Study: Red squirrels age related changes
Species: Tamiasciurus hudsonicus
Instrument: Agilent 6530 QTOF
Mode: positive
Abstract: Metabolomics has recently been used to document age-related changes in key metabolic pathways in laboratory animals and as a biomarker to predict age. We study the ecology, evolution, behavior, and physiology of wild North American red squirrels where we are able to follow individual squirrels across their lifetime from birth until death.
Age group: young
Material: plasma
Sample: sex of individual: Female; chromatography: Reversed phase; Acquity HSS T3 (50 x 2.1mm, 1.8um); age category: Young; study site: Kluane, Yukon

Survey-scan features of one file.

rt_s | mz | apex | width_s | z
779 | 224.131 | 3.7e3 | 7 | -
780 | 395.227 | 9.6e3 | 4 | 2
780 | 157.122 | 5.9e3 | 6 | -
780 | 197.116 | 5.3e3 | 5 | -
780 | 235.096 | 4.4e3 | 6 | -
780 | 221.117 | 3.8e3 | 9 | 1
780 | 406.218 | 1.9e4 | 4 | 2
780 | 403.740 | 1.5e4 | 4 | 2
780 | 384.236 | 9.2e3 | 4 | 2
780 | 139.111 | 5.0e3 | 6 | 1
780 | 392.750 | 4.7e3 | 4 | 2
780 | 401.263 | 3.6e3 | 4 | 2
782 | 470.242 | 6.3e3 | 5 | 2
782 | 467.763 | 4.8e3 | 4 | 2
783 | 209.117 | 3.1e3 | 8 | -
785 | 379.212 | 3.4e3 | 5 | 1
786 | 253.176 | 6.8e3 | 9 | 1
787 | 479.217 | 4.8e3 | 5 | 2
787 | 445.219 | 4.2e3 | 4 | -
788 | 437.237 | 2.0e4 | 4 | 2
788 | 443.272 | 8.9e3 | 4 | 2
788 | 434.760 | 8.7e3 | 5 | 2
788 | 297.179 | 4.8e3 | 6 | 1
788 | 873.466 | 4.3e3 | 4 | 1
788 | 304.476 | 3.5e3 | 5 | 3
788 | 477.240 | 3.3e3 | 6 | 1
788 | 438.238 | 3.3e3 | 5 | 2
788 | 304.478 | 3.4e3 | 4 | 3
790 | 207.136 | 1.2e4 | 6 | 1
790 | 167.142 | 4.7e3 | 5 | 1
790 | 469.206 | 4.0e3 | 5 | -
790 | 121.097 | 3.1e3 | 3 | -
790 | 199.133 | 7.6e3 | 6 | 1
790 | 203.128 | 6.0e3 | 6 | 1
790 | 355.141 | 4.0e3 | 5 | -
790 | 139.112 | 3.7e3 | 5 | -
790 | 141.555 | 3.6e3 | 5 | -
790 | 220.155 | 3.1e3 | 6 | -
791 | 193.159 | 1.4e4 | 5 | 1
791 | 175.148 | 7.3e3 | 5 | 1
